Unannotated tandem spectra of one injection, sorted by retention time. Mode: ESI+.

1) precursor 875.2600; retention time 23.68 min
124.9999 [0.035] 146.9818 [0.195] 184.0732 [1.000] 185.0774 [0.029] 296.0669 [0.026]
321.0543 [0.025] 433.8063 [0.025] 462.3124 [0.024] 491.0018 [0.031] 491.9555 [0.027]
631.4819 [0.023] 635.9261 [0.021] 669.6169 [0.047] 670.6238 [0.029] 691.5986 [0.146]
692.6129 [0.064] 753.6905 [0.022] 815.5919 [0.220] 816.5954 [0.129]

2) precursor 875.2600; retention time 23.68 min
184.0237 [0.048] 601.7569 [0.021] 691.7998 [0.044] 692.7976 [0.031] 814.7666 [0.024]
815.7628 [1.000] 816.7632 [0.540] 817.5873 [0.027] 857.1749 [0.052] 857.9783 [0.061]

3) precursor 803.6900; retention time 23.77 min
184.1137 [1.000] 185.0413 [0.170] 186.0319 [0.024] 784.8278 [0.176] 785.8224 [0.078]

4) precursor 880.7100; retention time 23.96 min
184.0452 [1.000] 185.0698 [0.181] 186.1136 [0.034] 593.5707 [0.033] 820.8416 [0.042]
821.7961 [0.031]

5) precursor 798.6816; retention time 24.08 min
125.0000 [0.034] 184.0733 [1.000] 185.0768 [0.064] 264.2682 [0.126]

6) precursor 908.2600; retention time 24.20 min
149.0448 [0.726] 221.0843 [0.875] 222.0848 [0.198] 223.0805 [0.162] 225.0429 [0.501]
239.0945 [0.324] 281.0508 [0.521] 282.0519 [0.172] 283.0477 [0.163] 285.0094 [0.332]
299.0615 [0.488] 341.0175 [0.705] 342.0181 [0.304] 343.0157 [0.290] 355.0697 [1.000]
356.0705 [0.473] 357.0680 [0.486] 359.0282 [0.746] 360.0279 [0.313] 361.0267 [0.383]
429.0905 [0.188] 431.0878 [0.231]

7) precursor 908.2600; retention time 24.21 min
221.0954 [0.035] 266.9818 [0.065] 267.9732 [0.028] 281.0447 [0.156] 282.1310 [0.045]
283.0948 [0.039] 285.1255 [0.041] 299.0735 [0.040] 341.1046 [0.202] 341.9912 [0.092]
343.0146 [0.126] 355.0752 [0.596] 356.0799 [0.342] 357.0624 [0.361] 359.1080 [0.048]
429.0919 [1.000] 430.0963 [0.619] 431.0908 [0.959] 503.2565 [0.056] 504.2503 [0.050]
505.2197 [0.055] 891.1711 [0.188]

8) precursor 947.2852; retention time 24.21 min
319.3953 [0.078] 427.4972 [0.173] 504.5104 [0.083] 665.5933 [0.080] 703.7809 [0.086]
708.6297 [0.129] 775.6285 [0.079] 815.8433 [1.000] 829.8011 [0.084] 837.8065 [0.281]
838.9475 [0.149] 856.3444 [0.083] 865.0081 [0.109] 873.4948 [0.118] 879.4811 [0.098]
886.8234 [0.111] 887.9717 [0.237] 888.6750 [0.124] 911.9460 [0.165] 929.0020 [0.782]
929.8948 [0.131] 938.3573 [0.112]

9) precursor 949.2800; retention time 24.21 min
493.3403 [0.140] 531.4352 [0.242] 775.4479 [0.143] 817.4783 [0.146] 825.0473 [0.115]
837.7903 [1.000] 838.7723 [0.206] 839.9718 [0.152] 854.2817 [0.180] 863.7115 [0.863]
873.6838 [0.236] 876.3857 [0.189] 882.8638 [0.170] 889.7300 [0.395] 890.5865 [0.197]
903.2829 [0.244] 913.8156 [0.205] 918.9699 [0.121] 931.0559 [0.333] 931.8214 [0.779]
932.8106 [0.130] 939.7543 [0.222]

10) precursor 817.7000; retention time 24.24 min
184.0950 [1.000] 185.0711 [0.263] 186.0581 [0.096] 798.7204 [0.040] 799.7694 [0.263]

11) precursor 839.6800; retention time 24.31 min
146.9819 [0.078] 654.6163 [0.087] 655.6187 [0.408] 656.6227 [0.749] 778.6049 [0.022]
779.6117 [0.396] 780.6143 [1.000] 839.6891 [0.250]

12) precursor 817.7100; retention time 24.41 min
184.0810 [1.000] 185.0603 [0.253] 186.0544 [0.094] 798.8851 [0.026] 799.7581 [0.271]

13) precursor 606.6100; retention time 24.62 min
95.0855 [0.040] 109.1011 [0.035] 236.2372 [0.403] 237.2407 [0.330] 238.2434 [0.062]
250.2527 [0.039] 251.2565 [0.042] 252.2691 [0.107] 253.2720 [0.085] 254.2480 [0.085]
255.2511 [0.086] 264.2685 [0.948] 265.2719 [1.000] 266.2856 [0.299] 282.2790 [0.251]
283.2825 [0.288] 284.2953 [0.081] 340.3572 [0.123] 341.3610 [0.035] 587.5965 [0.149]
588.6057 [0.373] 606.6151 [0.324]

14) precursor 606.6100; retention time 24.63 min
236.2396 [0.136] 237.2444 [0.117] 264.3080 [0.387] 265.2971 [0.390] 266.2751 [0.150]
282.2786 [0.037] 283.2775 [0.034] 284.2817 [0.031] 340.3291 [0.038] 341.3549 [0.037]
575.6472 [0.141] 576.6293 [0.086] 587.6517 [1.000] 588.6120 [0.757] 589.3157 [0.022]

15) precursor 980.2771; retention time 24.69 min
147.0656 [0.158] 149.0449 [0.861] 167.0555 [0.124] 207.0322 [0.115] 221.0845 [0.921]
225.0431 [0.679] 239.0948 [0.365] 266.9997 [0.126] 281.0510 [0.993] 285.0098 [0.379]
295.1025 [0.066] 299.0618 [0.874] 326.9670 [0.100] 341.0179 [0.922] 344.9765 [0.181]
355.0701 [1.000] 359.0285 [0.830] 400.9852 [0.168] 415.0367 [0.532] 418.9947 [0.053]
429.0891 [0.256] 475.0057 [0.096]

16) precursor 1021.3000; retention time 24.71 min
410.3829 [0.307] 463.4629 [0.279] 585.7767 [0.265] 621.3685 [0.439] 663.7608 [0.988]
719.7339 [0.590] 727.6277 [0.362] 752.6705 [0.264] 761.6000 [0.279] 791.7344 [0.373]
848.6453 [0.290] 873.6617 [0.270] 886.0137 [0.595] 891.6973 [0.270] 937.1343 [0.372]
961.2528 [0.651] 964.1326 [0.360] 976.0546 [0.411] 976.7772 [0.809] 1003.1627 [0.860]
1004.0658 [1.000] 1009.7703 [0.327]

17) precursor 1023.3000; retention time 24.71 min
637.6842 [0.205] 678.1503 [0.587] 694.2156 [0.140] 721.3091 [0.245] 739.3354 [0.187]
799.9715 [0.188] 833.6745 [0.228] 853.6099 [0.222] 865.0507 [0.216] 872.1403 [0.238]
889.9699 [0.150] 893.6705 [0.254] 935.2505 [0.364] 938.7067 [0.205] 963.1624 [0.157]
963.8051 [0.599] 965.9261 [0.200] 986.0122 [0.193] 990.0120 [0.165] 1005.0276 [0.681]
1006.1185 [1.000] 1007.0645 [0.156]

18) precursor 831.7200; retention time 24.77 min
184.0310 [1.000] 185.0130 [0.174] 186.0530 [0.049] 771.6450 [0.031] 772.6970 [0.020]
812.8467 [0.037] 813.7859 [0.193]

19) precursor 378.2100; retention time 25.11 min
97.1325 [0.184] 99.0593 [0.220] 113.1302 [0.095] 115.0845 [0.182] 123.1320 [0.136]
141.1801 [0.109] 165.1675 [0.079] 195.0879 [0.110] 248.2433 [0.153] 300.2369 [0.074]
318.3857 [0.135] 319.2564 [0.229] 320.1121 [0.198] 332.2236 [0.084] 334.1337 [0.144]
336.2218 [0.117] 337.1986 [0.085] 342.2073 [0.176] 343.1416 [0.198] 359.2898 [0.171]
360.3277 [1.000] 361.2092 [0.643]

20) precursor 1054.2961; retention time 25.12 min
149.0449 [0.830] 167.0551 [0.169] 221.0844 [0.981] 222.0844 [0.223] 225.0430 [0.646]
226.0426 [0.145] 239.0950 [0.356] 266.9990 [0.164] 281.0508 [0.780] 282.0509 [0.294]
285.0093 [0.414] 299.0617 [0.809] 300.0625 [0.283] 341.0181 [0.533] 342.0186 [0.250]
344.9762 [0.185] 355.0699 [1.000] 356.0712 [0.475] 359.0283 [0.532] 360.0276 [0.203]
415.0374 [0.240] 416.0363 [0.209]

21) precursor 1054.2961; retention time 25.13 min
147.0655 [0.128] 149.0449 [0.637] 167.0552 [0.086] 207.0321 [0.079] 221.0845 [0.785]
225.0429 [0.504] 239.0949 [0.278] 266.9994 [0.127] 281.0510 [0.739] 285.0095 [0.336]
295.1047 [0.051] 299.0617 [0.626] 326.9653 [0.082] 341.0179 [0.523] 344.9766 [0.173]
355.0700 [1.000] 359.0282 [0.477] 400.9850 [0.171] 415.0366 [0.317] 418.9975 [0.070]
429.0895 [0.134] 475.0047 [0.063]

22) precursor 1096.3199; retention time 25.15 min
614.5394 [0.182] 659.8374 [0.193] 727.4661 [0.215] 730.3788 [0.186] 736.6220 [0.221]
752.8078 [0.152] 786.9254 [0.161] 805.6636 [0.219] 813.9092 [0.440] 909.7172 [0.257]
965.4497 [0.197] 982.0907 [0.190] 1022.1477 [0.167] 1033.9518 [0.496] 1035.2964 [0.193]
1036.2617 [0.185] 1037.3480 [0.469] 1053.0024 [0.157] 1060.2028 [0.234] 1076.2394 [0.274]
1077.8849 [1.000] 1078.9709 [0.766]

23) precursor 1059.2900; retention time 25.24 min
149.0450 [1.000] 221.0842 [0.622] 222.0865 [0.502] 223.0800 [0.344] 225.0425 [0.385]
227.0395 [0.299] 239.0946 [0.288] 241.0915 [0.322] 281.0502 [0.604] 282.0517 [0.465]
283.0493 [0.291] 286.0089 [0.279] 299.0618 [0.563] 301.0605 [0.319] 342.0203 [0.258]
343.0161 [0.378] 355.0692 [0.477] 356.0700 [0.521] 357.0675 [0.675] 359.0297 [0.308]
361.0274 [0.303] 362.0262 [0.253]

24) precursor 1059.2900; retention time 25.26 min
281.0998 [0.262] 282.0255 [0.276] 283.1337 [0.295] 355.0411 [0.623] 356.0825 [0.535]
357.0965 [1.000] 358.0237 [0.457] 359.1396 [0.226] 429.1550 [0.200] 430.1112 [0.318]
431.1009 [0.516] 432.1816 [0.306] 433.0919 [0.193] 504.1326 [0.163] 505.0997 [0.354]
506.0604 [0.344] 507.1356 [0.200] 998.9642 [0.293] 999.8832 [0.301] 1000.8084 [0.233]
1041.0264 [0.521] 1042.1128 [0.484]

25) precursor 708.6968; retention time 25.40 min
309.2471 [0.045] 311.3154 [0.108] 409.4657 [0.056] 411.3644 [0.175] 437.3763 [0.061]
452.0977 [0.063] 523.6579 [0.060] 578.5107 [0.060] 632.7285 [0.421] 647.5904 [0.068]
648.5099 [0.179] 649.3898 [0.106] 650.7335 [1.000] 652.5546 [0.087] 655.6125 [0.050]
662.4966 [0.091] 663.4886 [0.616] 672.7117 [0.107] 673.4499 [0.081] 689.9886 [0.146]
690.7495 [0.828] 691.6300 [0.407]

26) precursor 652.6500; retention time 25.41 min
133.0858 [0.051] 177.1122 [0.027] 265.2704 [0.029] 266.2856 [0.057] 268.2657 [0.030]
268.3008 [0.027] 280.3005 [0.093] 283.2626 [0.091] 284.2961 [0.072] 286.2742 [0.072]
297.2788 [0.393] 298.3105 [0.244] 301.2960 [0.035] 302.3076 [0.028] 309.2803 [0.090]
311.2947 [0.418] 316.3207 [0.051] 325.3107 [0.028] 354.3738 [0.109] 368.3890 [0.032]
616.6379 [0.051] 634.6499 [1.000]

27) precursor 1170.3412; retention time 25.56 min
761.3538 [0.306] 765.6595 [0.354] 811.4107 [0.333] 834.7991 [0.281] 876.8039 [0.302]
898.9744 [0.279] 925.7498 [0.537] 1056.2544 [0.344] 1080.0110 [0.317] 1082.5408 [0.294]
1096.2733 [0.444] 1100.6479 [0.280] 1108.3829 [0.433] 1110.1570 [0.526] 1110.9470 [0.444]
1112.8671 [0.564] 1126.2300 [0.356] 1132.8685 [0.512] 1134.4246 [0.709] 1141.2344 [0.357]
1151.9584 [0.895] 1152.9276 [1.000]

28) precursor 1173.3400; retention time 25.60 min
576.5948 [0.135] 671.3660 [0.150] 705.2280 [0.133] 742.9172 [0.168] 753.8580 [0.157]
869.0007 [0.278] 870.7893 [0.143] 920.7228 [0.155] 983.6424 [0.151] 990.0388 [0.186]
998.9271 [0.116] 1041.4139 [0.215] 1063.1156 [0.112] 1086.3741 [0.168] 1112.6699 [0.231]
1114.0282 [0.459] 1114.7756 [0.200] 1128.7601 [0.122] 1135.7310 [0.147] 1150.0801 [0.133]
1155.1545 [1.000] 1155.9618 [0.370]

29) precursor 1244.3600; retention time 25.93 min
419.4713 [0.119] 603.6034 [0.100] 815.5091 [0.127] 846.7836 [0.215] 849.9902 [0.122]
895.9062 [0.235] 904.0349 [0.106] 923.3674 [0.099] 945.8038 [0.100] 973.8509 [0.111]
992.9295 [0.105] 1007.9733 [0.097] 1010.1257 [0.118] 1015.8377 [0.119] 1060.7495 [0.102]
1072.0167 [0.105] 1184.7189 [0.235] 1208.1003 [0.175] 1210.3536 [0.098] 1219.8497 [0.098]
1226.0811 [1.000] 1227.1086 [0.551]

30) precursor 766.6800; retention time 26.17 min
465.4711 [0.151] 466.4843 [0.295] 467.5048 [0.638] 468.4769 [1.000] 469.4711 [0.663]
491.4653 [0.272] 492.4665 [0.678] 493.4765 [0.647] 494.4540 [0.142] 520.5126 [0.214]
521.5113 [0.204] 548.5837 [0.193] 549.5466 [0.239] 550.6403 [0.133] 551.5686 [0.146]
575.5717 [0.126] 576.5975 [0.480] 577.6763 [0.680] 578.6092 [0.145] 579.6644 [0.188]
748.8206 [0.190] 749.7156 [0.486]

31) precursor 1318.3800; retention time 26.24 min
576.3581 [0.198] 706.5544 [0.192] 778.7876 [0.181] 1064.1930 [0.199] 1088.2843 [0.227]
1102.0253 [0.174] 1146.3254 [0.232] 1160.2397 [0.555] 1186.1161 [0.219] 1188.2952 [0.258]
1221.1172 [0.174] 1231.4078 [0.227] 1233.4769 [0.194] 1255.1682 [0.292] 1257.9349 [0.299]
1262.9501 [0.376] 1273.1627 [0.248] 1274.2828 [0.377] 1280.1992 [0.331] 1282.7020 [1.000]
1300.3059 [0.760] 1310.0273 [0.305]

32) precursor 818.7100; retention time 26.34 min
518.5084 [0.062] 519.4963 [0.087] 520.5291 [0.106] 521.5430 [0.183] 522.5501 [0.220]
523.5129 [0.200] 544.5298 [0.047] 545.4934 [0.076] 546.5209 [0.079] 547.5082 [0.097]
549.5070 [0.035] 572.5245 [0.071] 573.5526 [0.104] 574.5406 [0.061] 575.5424 [0.082]
600.5607 [0.083] 601.5572 [0.131] 602.5714 [0.049] 603.5845 [0.076] 783.7351 [0.151]
800.9849 [0.128] 801.7625 [1.000]

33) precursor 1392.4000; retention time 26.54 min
599.6014 [0.231] 1008.7010 [0.146] 1091.0823 [0.355] 1092.9803 [0.266] 1138.5964 [0.173]
1178.5493 [0.143] 1202.0133 [0.236] 1210.8986 [0.164] 1259.8706 [0.232] 1262.5771 [0.236]
1269.0337 [0.216] 1275.9772 [0.306] 1279.3048 [0.207] 1304.2299 [0.338] 1306.4636 [0.168]
1328.7112 [0.178] 1332.6997 [0.438] 1338.6084 [0.270] 1349.2256 [0.179] 1356.2770 [0.238]
1374.4867 [1.000] 1375.3704 [0.654]

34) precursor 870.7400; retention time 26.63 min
547.5975 [0.064] 548.5964 [0.167] 549.5950 [0.132] 551.6522 [0.032] 571.5631 [0.043]
572.5806 [0.066] 573.5950 [0.101] 574.6282 [0.106] 575.6329 [0.157] 576.6199 [0.160]
577.6297 [0.146] 595.5834 [0.030] 596.6222 [0.101] 597.6036 [0.098] 598.6185 [0.055]
599.6171 [0.066] 601.6957 [0.026] 625.7120 [0.022] 835.8721 [0.062] 852.2983 [0.023]
852.9344 [0.183] 853.8931 [1.000]

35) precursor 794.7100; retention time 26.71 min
493.4714 [0.271] 494.5251 [0.517] 495.5184 [0.673] 496.4919 [1.000] 497.4695 [0.397]
519.5197 [0.297] 520.5050 [0.648] 521.4991 [0.452] 522.5152 [0.533] 523.5101 [0.219]
547.5349 [0.242] 548.5311 [0.698] 549.5088 [0.404] 550.5439 [0.277] 551.5170 [0.114]
575.5817 [0.184] 576.5800 [0.634] 577.5756 [0.309] 604.6418 [0.111] 605.5935 [0.061]
776.7956 [0.345] 777.7810 [0.231]

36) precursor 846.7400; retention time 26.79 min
545.4884 [0.023] 546.5589 [0.050] 547.5087 [0.148] 548.5140 [0.315] 549.5241 [0.261]
550.4803 [0.022] 573.5417 [0.060] 574.5735 [0.198] 575.5339 [0.224] 599.5762 [0.032]
600.5838 [0.149] 601.5639 [0.198] 602.5411 [0.040] 603.5725 [0.050] 811.7881 [0.087]
828.8534 [0.104] 829.7982 [1.000]

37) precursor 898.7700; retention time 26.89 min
597.8293 [0.022] 598.9609 [0.064] 599.9468 [0.281] 600.7142 [0.439] 601.5813 [0.181]
602.6045 [0.038] 862.9194 [0.043] 863.9242 [0.026] 881.0206 [1.000] 881.7993 [0.540]

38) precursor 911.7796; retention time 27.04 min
98.0466 [0.352] 241.2367 [0.407] 291.2318 [1.000] 305.6677 [0.394] 310.7897 [0.413]
336.9195 [0.350] 360.9277 [0.328] 475.6852 [0.344] 506.4912 [0.419] 551.4102 [0.430]
617.7169 [0.353] 661.8620 [0.508] 731.9448 [0.332]

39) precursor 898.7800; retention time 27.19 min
269.2696 [0.024] 287.3129 [0.046] 288.3005 [0.030] 313.3832 [0.024] 575.6774 [0.503]
576.6313 [1.000] 577.5519 [0.322] 578.5212 [0.037] 598.6414 [0.055] 599.6704 [0.073]
600.6268 [0.119] 601.6143 [0.065] 602.6281 [0.033] 623.6534 [0.074] 624.6164 [0.197]
625.6196 [0.099] 626.6351 [0.047] 862.8814 [0.055] 863.8937 [0.045] 880.3543 [0.046]
881.0045 [0.827] 881.8752 [0.510]

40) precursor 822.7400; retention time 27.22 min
521.5569 [0.316] 522.5352 [1.000] 523.5188 [0.896] 524.5313 [0.122] 525.4987 [0.124]
547.5677 [0.176] 548.5634 [0.561] 549.5680 [0.917] 550.5490 [0.782] 551.5459 [0.911]
575.5984 [0.098] 576.6043 [0.408] 577.5930 [0.562] 578.5987 [0.163] 579.5922 [0.217]
603.6534 [0.031] 604.5902 [0.127] 605.6274 [0.230] 787.7934 [0.031] 804.6403 [0.036]
805.7970 [0.641]

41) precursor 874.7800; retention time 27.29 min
573.6188 [0.285] 574.6396 [0.725] 575.5989 [0.597] 576.5646 [0.685] 577.5541 [0.343]
578.5676 [0.023] 599.6902 [0.046] 600.5964 [0.114] 601.6426 [0.337] 602.6245 [0.776]
603.5903 [0.408] 604.6294 [0.031] 838.8361 [0.098] 839.8485 [0.112] 856.8947 [0.902]
857.8661 [1.000]

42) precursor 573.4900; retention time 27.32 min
121.1204 [0.076] 135.1245 [0.157] 149.1588 [0.131] 161.1673 [0.066] 163.1831 [0.143]
175.2039 [0.093] 177.2094 [0.084] 219.2607 [0.145] 235.2734 [0.067] 237.2588 [0.492]
245.2917 [0.279] 263.2812 [0.511] 293.2895 [0.116] 301.2791 [0.094] 311.3065 [0.392]
317.3518 [0.109] 319.3079 [1.000] 337.3282 [0.229] 481.5460 [0.150] 499.5111 [0.421]
517.5273 [0.382] 555.5518 [0.125]

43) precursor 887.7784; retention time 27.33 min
549.6198 [0.141] 564.6516 [0.125] 566.6136 [0.096] 575.6208 [0.097] 576.6343 [0.112]
577.4958 [0.161] 587.5450 [0.243] 588.6854 [0.238] 589.7537 [0.109] 590.7058 [0.163]
591.6720 [0.200] 600.5242 [0.136] 601.6664 [0.350] 602.6332 [0.115] 604.6424 [0.156]
605.6485 [0.270] 607.6142 [0.108] 631.6266 [0.127] 852.9384 [0.210] 869.2802 [0.172]
870.1973 [0.482] 870.9087 [1.000]

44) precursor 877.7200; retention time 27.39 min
575.6266 [0.076] 577.6005 [0.047] 578.5939 [0.055] 595.5858 [0.144] 597.5796 [1.000]
598.5480 [0.053] 599.5946 [0.112] 601.6537 [0.040] 602.6353 [0.043] 603.6216 [0.044]
621.5823 [0.717] 622.6044 [0.037] 623.5960 [0.107] 859.9213 [0.203] 860.9079 [0.066]

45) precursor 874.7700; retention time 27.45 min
573.5957 [0.033] 574.5820 [0.108] 575.6056 [0.160] 576.5988 [0.241] 577.6047 [0.267]
578.6082 [0.108] 579.6304 [0.094] 599.6454 [0.084] 600.6163 [0.242] 601.6075 [0.292]
602.6241 [0.046] 603.6384 [0.055] 839.9613 [0.093] 857.1130 [0.290] 857.9053 [1.000]

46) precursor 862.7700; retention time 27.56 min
561.5320 [0.103] 562.5988 [0.308] 563.6048 [0.520] 564.6015 [0.526] 565.6086 [0.516]
574.6090 [0.058] 575.6160 [0.126] 576.6230 [0.234] 577.6111 [0.276] 578.7125 [0.035]
579.6784 [0.032] 587.6147 [0.108] 588.6226 [0.343] 589.6281 [0.423] 590.6071 [0.085]
591.6886 [0.094] 601.6171 [0.093] 602.6271 [0.379] 603.6391 [0.466] 827.9014 [0.155]
845.0677 [0.123] 845.9130 [1.000]

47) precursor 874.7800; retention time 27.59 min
549.6403 [0.041] 550.5403 [0.090] 551.5085 [0.102] 552.5967 [0.075] 553.5539 [0.050]
573.5441 [0.043] 574.5469 [0.128] 575.5603 [0.245] 576.5666 [0.170] 577.5644 [0.365]
578.5577 [0.372] 579.5652 [0.362] 599.5612 [0.073] 600.5368 [0.226] 601.5681 [0.297]
602.5942 [0.049] 603.5848 [0.074] 604.5540 [0.039] 605.5651 [0.037] 839.8130 [0.149]
856.8590 [0.166] 857.8017 [1.000]

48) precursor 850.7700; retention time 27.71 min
549.6865 [0.410] 550.6130 [1.000] 551.5164 [0.548] 552.4493 [0.025] 575.7037 [0.236]
576.6669 [0.644] 577.6391 [0.584] 578.5989 [0.456] 579.5490 [0.285] 603.6602 [0.053]
604.6315 [0.168] 605.6079 [0.115] 832.8919 [0.191] 833.8766 [0.224]

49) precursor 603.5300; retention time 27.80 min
133.1734 [0.044] 191.2429 [0.050] 249.2962 [0.043] 265.3174 [1.000] 266.3217 [0.328]
302.3191 [0.055] 319.3095 [0.533] 320.3476 [0.600] 321.3397 [0.294] 322.3403 [0.101]
337.3718 [0.082] 338.4168 [0.100] 339.3920 [0.335] 340.3928 [0.194] 511.5695 [0.042]
527.6757 [0.046] 528.5878 [0.408] 529.5679 [0.205] 545.5867 [0.041] 546.5662 [0.430]
547.5595 [0.123] 584.6465 [0.093]

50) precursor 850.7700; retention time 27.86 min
549.5605 [0.084] 550.6098 [0.204] 551.5732 [0.439] 552.5609 [0.587] 553.5388 [0.635]
575.6161 [0.226] 576.5740 [0.726] 577.5582 [1.000] 578.5840 [0.152] 579.5744 [0.151]
604.6833 [0.035] 605.6128 [0.044] 815.8492 [0.035] 833.8265 [0.182]

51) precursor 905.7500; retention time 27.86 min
599.5942 [0.042] 601.6002 [0.072] 602.5934 [0.037] 603.6310 [0.109] 604.5917 [0.111]
605.6179 [0.102] 606.6566 [0.055] 621.5921 [0.150] 623.6110 [1.000] 624.6116 [0.037]
625.5940 [0.678] 649.6234 [0.067] 887.9308 [0.192]

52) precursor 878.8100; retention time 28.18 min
577.9628 [0.550] 578.7261 [1.000] 579.4647 [0.334] 580.3807 [0.042] 604.1188 [0.467]
604.7602 [0.496] 605.4639 [0.258] 606.4736 [0.032] 860.9590 [0.152] 861.8558 [0.089]

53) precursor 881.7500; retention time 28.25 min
95.0852 [0.012] 97.1009 [0.006] 121.1010 [0.007] 239.2369 [0.006] 265.2523 [0.023]
577.5190 [0.180] 599.5011 [0.187] 603.5347 [0.104] 625.5164 [0.116] 881.7563 [1.000]

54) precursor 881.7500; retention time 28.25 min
577.5946 [0.092] 578.6229 [0.034] 579.6108 [0.087] 580.6279 [0.111] 581.6301 [0.078]
599.5964 [1.000] 600.5774 [0.041] 603.6165 [0.054] 605.6689 [0.039] 606.6282 [0.067]
607.6338 [0.045] 625.6257 [0.716] 626.6122 [0.031] 863.9241 [0.036]

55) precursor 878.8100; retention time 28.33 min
575.6023 [0.021] 576.6182 [0.085] 577.6499 [0.396] 578.6743 [1.000] 579.6253 [0.918]
580.6184 [0.084] 581.6183 [0.087] 603.6774 [0.169] 604.6594 [0.584] 605.6485 [0.625]
607.7005 [0.021] 861.0706 [0.058] 861.9373 [0.263]

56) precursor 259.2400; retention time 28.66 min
83.0452 [0.026] 93.1119 [0.031] 107.1224 [0.091] 133.1135 [0.400] 135.1630 [0.164]
147.1423 [0.805] 149.1591 [0.305] 151.1785 [0.097] 161.1636 [0.324] 162.1279 [0.039]
175.1851 [0.447] 177.2039 [0.251] 189.1801 [0.471] 202.2038 [0.034] 203.2157 [1.000]
217.2270 [0.145] 231.2394 [0.176]

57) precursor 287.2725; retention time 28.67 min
81.0881 [0.116] 95.1107 [0.183] 109.1169 [0.145] 121.0874 [0.209] 123.1135 [0.135]
133.0966 [0.121] 135.0636 [0.569] 147.0775 [0.323] 149.1272 [0.264] 161.1340 [0.509]
163.1487 [0.157] 165.1532 [0.129] 175.1466 [1.000] 177.1626 [0.259] 179.1654 [0.137]
189.1581 [0.514] 191.1900 [0.381] 203.1612 [0.629] 205.2084 [0.370] 217.2037 [0.425]
231.1802 [0.596] 259.2913 [0.122]

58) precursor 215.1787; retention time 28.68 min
95.0711 [0.128] 105.0811 [0.210] 109.1164 [0.115] 119.0874 [0.512] 121.0607 [0.348]
133.0946 [1.000] 135.1139 [0.161] 145.1242 [0.534] 147.1479 [0.195] 149.1387 [0.021]
159.1131 [0.929] 173.2036 [0.518] 187.1167 [0.841] 197.2139 [0.023] 213.2230 [0.022]

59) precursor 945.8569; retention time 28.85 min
575.6999 [0.218] 601.6685 [0.746] 602.6926 [0.455] 604.0632 [0.108] 604.7558 [0.107]
605.7031 [0.114] 644.7588 [0.114] 645.6806 [0.628] 646.8394 [0.565] 647.8081 [0.409]
648.7361 [0.393] 660.0181 [0.125] 662.8448 [0.081] 674.7338 [0.093] 860.9470 [0.106]
885.0187 [0.378] 885.9762 [0.386] 886.9022 [0.115] 887.9819 [0.150] 911.1852 [0.159]
927.9786 [1.000] 929.0774 [0.691]

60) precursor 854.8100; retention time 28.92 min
551.5854 [0.157] 552.6071 [0.594] 553.6105 [0.550] 579.6778 [0.229] 580.6701 [0.879]
581.6441 [1.000] 609.7866 [0.031]

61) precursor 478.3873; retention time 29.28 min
337.3131 [0.032] 347.3121 [0.036] 348.3426 [0.036] 363.3032 [0.031] 391.3887 [0.048]
393.1142 [0.098] 397.1935 [0.035] 417.3556 [0.036] 418.3128 [0.174] 419.2881 [0.146]
420.4094 [0.133] 421.3317 [0.112] 432.3564 [0.044] 433.3595 [0.055] 434.3314 [0.044]
435.2565 [0.059] 441.5278 [0.043] 443.4176 [0.063] 459.4541 [0.118] 460.4009 [0.409]
461.3108 [0.474] 478.3808 [1.000]

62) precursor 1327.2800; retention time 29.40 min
629.6979 [0.508] 659.7719 [0.477] 674.0243 [0.630] 675.8314 [0.265] 885.9741 [0.572]
895.7737 [0.386] 907.8113 [0.398] 939.8477 [0.452] 1045.8743 [0.305] 1058.6891 [0.409]
1070.5580 [0.329] 1091.9677 [0.825] 1257.5674 [0.865] 1265.1298 [0.592] 1268.1660 [0.586]
1278.9716 [0.356] 1281.1387 [0.328] 1283.1078 [1.000] 1291.5359 [0.955] 1298.8281 [0.368]
1308.5430 [0.848] 1315.2886 [0.701]

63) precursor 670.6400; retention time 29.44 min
283.3518 [0.097] 337.1877 [0.069] 342.2529 [0.078] 369.3499 [0.155] 370.3924 [0.730]
371.3672 [0.258] 397.2154 [0.071] 425.3658 [0.064] 426.3301 [0.092] 428.3503 [0.072]
453.3760 [0.080] 540.3934 [0.067] 555.3803 [0.092] 597.5612 [0.073] 610.7501 [0.131]
611.5660 [0.227] 612.4366 [0.144] 613.4359 [0.098] 624.3350 [0.067] 635.4652 [0.142]
652.6643 [1.000] 653.5585 [0.492]

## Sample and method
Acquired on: LTQ Velos ETD
Method: LC-MS/MS lipidomics positive mode
Run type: pooled QC
Data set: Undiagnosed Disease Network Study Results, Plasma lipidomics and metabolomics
